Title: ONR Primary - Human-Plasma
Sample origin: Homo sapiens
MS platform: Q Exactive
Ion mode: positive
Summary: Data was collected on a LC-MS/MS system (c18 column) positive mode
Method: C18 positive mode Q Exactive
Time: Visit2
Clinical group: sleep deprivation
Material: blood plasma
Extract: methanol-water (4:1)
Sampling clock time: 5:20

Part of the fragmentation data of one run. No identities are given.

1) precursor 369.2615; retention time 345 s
mass/charge: 58.0872 64.9427 88.1047 91.9114 335.8432 369.2615
Relative intensity: 6 6 7 12 7 100

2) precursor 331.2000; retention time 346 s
mass/charge: 80.9483 82.9656 87.9300 170.1902 228.1770 228.1967 284.2304
Relative intensity: 29 24 24 51 95 100 25

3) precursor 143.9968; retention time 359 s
mass/charge: 56.9652 62.9294 70.0128 79.0180 84.9597 88.0231 97.0075 102.9701 103.9555 120.0236 120.9648 120.9806 121.9660 122.0191
Relative intensity: 14 16 11 89 69 58 10 21 11 14 13 5 100 46

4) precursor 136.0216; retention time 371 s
mass/charge: 59.9014 65.9510 70.9423 79.0544 81.0699 91.0543 93.0700 107.0490 107.0855 109.0760 111.9680 121.0891 136.0216
Relative intensity: 2 2 3 2 3 4 3 4 4 4 3 3 100

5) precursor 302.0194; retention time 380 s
mass/charge: 55.0661 70.0654 71.9294 72.9374 84.9597 90.9476 97.0761 99.9482 112.0995 114.9351 116.9512 117.9586 130.9668 302.0201
Relative intensity: 4 21 6 6 6 14 4 5 100 4 6 4 4 17

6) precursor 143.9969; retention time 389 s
mass/charge: 56.9652 60.9581 62.9295 70.0128 79.0181 84.9599 88.0232 102.9703 103.9556 120.0237 120.9649 120.9806 121.9662 122.0198
Relative intensity: 10 4 17 11 100 43 58 11 7 3 9 3 97 16

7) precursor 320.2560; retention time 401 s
mass/charge: 55.0299 66.0081 114.8943 187.1431 190.7811 250.0301 320.2576
Relative intensity: 5 7 7 6 6 6 100

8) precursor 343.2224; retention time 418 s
mass/charge: 91.9134 112.0997 113.9812 302.0190 343.2219
Relative intensity: 7 57 5 22 100

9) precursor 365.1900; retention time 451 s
mass/charge: 72.9374 95.0852 279.1036 281.1201 283.1360 297.1133 299.1310 301.1456 302.1485 319.1564 324.1622 337.1662
Relative intensity: 4 3 14 25 14 7 24 100 10 86 3 3

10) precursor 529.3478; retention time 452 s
mass/charge: 91.9099 91.9154 123.9721 136.9132 170.9137 182.8210 231.0962 305.1712 361.2323 362.2352 529.3482
Relative intensity: 8 6 6 7 6 6 10 8 100 9 11

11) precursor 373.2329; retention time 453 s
mass/charge: 91.9118 191.0291 194.9962 198.8864 373.2318
Relative intensity: 7 10 5 5 100

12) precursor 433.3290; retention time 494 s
mass/charge: 71.0857 121.1015 202.8993 268.0384 307.1341 309.1501 311.1665 327.1613 329.1769 347.1875 352.1947 370.2056 415.3567 433.3288
Relative intensity: 4 3 3 4 5 24 16 7 100 53 6 3 5 37

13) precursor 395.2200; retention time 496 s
mass/charge: 116.9720 116.9843 131.0001 145.0157 158.9945 173.0108 174.9899 177.0058 189.0056 203.0212 313.1660 330.1785 331.1783 349.1877
Relative intensity: 30 21 24 23 29 45 61 41 72 21 32 29 100 46

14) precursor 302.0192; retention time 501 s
mass/charge: 70.0654 71.9296 72.9374 90.9477 99.0914 99.9481 112.0995 116.9506 130.9663 132.9457 157.0061 229.9989 243.0067 302.0198
Relative intensity: 24 4 9 14 4 5 100 10 4 5 9 5 5 16

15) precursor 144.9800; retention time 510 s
mass/charge: 62.9295 103.9555 120.9648 121.9661 144.9821
Relative intensity: 17 11 4 100 4

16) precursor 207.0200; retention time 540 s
mass/charge: 80.9480 115.9640 116.9722 124.0868 133.9746 156.9906 165.1134 165.9907 184.0013
Relative intensity: 4 100 6 4 32 3 9 7 13

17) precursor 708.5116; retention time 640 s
mass/charge: 57.0703 327.0777 383.1408 384.1446 439.2036 440.2045 495.2661 495.3393 496.2676 551.3283 552.3318 607.3907 608.3906 663.4564
Relative intensity: 17 18 34 3 51 5 100 3 11 53 5 40 5 18

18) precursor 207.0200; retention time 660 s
mass/charge: 115.9641 116.9723 133.9746 156.9908 165.9909 184.0014
Relative intensity: 100 5 42 6 8 13

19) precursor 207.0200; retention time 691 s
mass/charge: 115.9640 116.9720 133.9746 156.9908 165.9909 184.0016
Relative intensity: 100 5 35 4 7 11

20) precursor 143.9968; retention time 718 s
mass/charge: 56.9653 60.9581 62.9295 70.0128 79.0181 84.9598 88.0232 102.9703 103.9555 120.0236 120.9650 120.9805 121.9661 122.0192
Relative intensity: 15 8 17 11 87 78 57 18 11 7 28 8 100 35

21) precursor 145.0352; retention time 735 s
mass/charge: 62.9294 84.9598 97.0076 102.9700 103.9556 121.9661 122.0192
Relative intensity: 10 20 10 6 4 42 100
